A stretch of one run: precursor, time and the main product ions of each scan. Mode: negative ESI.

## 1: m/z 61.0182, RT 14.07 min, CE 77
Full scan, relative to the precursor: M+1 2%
strong (>30%): 61.018

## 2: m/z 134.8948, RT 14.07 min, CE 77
strong (>30%): 134.895
medium (5-30%): 99.926
weak (<5%): 48.963

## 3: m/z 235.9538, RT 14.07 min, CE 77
strong (>30%): 59.014 61.988 71.959 93.961

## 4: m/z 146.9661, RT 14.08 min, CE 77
strong (>30%): 61.988
medium (5-30%): 85.257 100.729 121.005 129.019

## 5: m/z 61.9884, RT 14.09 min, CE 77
strong (>30%): 61.988
medium (5-30%): 45.994

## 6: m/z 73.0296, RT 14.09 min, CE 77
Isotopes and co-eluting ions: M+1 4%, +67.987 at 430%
strong (>30%): 73.030
weak (<5%): 54.231

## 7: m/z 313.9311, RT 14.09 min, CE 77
strong (>30%): 61.988
medium (5-30%): 51.194 57.808 62.496 66.692 75.902 95.547 95.961 160.348 290.671

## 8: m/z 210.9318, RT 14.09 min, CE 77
strong (>30%): 61.836 67.065 70.186 82.346

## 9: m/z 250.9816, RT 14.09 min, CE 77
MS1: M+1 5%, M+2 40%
strong (>30%): 53.917 59.897 67.060 75.897 89.019 95.912 137.923 168.076 176.198 184.050

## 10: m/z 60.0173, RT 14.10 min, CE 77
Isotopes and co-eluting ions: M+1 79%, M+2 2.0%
strong (>30%): 60.017

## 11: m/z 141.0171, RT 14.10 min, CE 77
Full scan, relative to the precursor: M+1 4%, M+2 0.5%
strong (>30%): 59.014

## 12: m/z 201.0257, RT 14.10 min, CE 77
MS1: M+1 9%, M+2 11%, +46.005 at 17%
strong (>30%): 59.014
medium (5-30%): 112.843 141.922 157.036 201.026

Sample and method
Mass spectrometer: Thermo Orbitrap Exploris 240
Preparation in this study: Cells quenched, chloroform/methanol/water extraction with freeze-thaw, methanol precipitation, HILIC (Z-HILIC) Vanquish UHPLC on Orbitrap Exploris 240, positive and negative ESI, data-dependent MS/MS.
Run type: pooled QC
This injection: material: Bacterial cells
Data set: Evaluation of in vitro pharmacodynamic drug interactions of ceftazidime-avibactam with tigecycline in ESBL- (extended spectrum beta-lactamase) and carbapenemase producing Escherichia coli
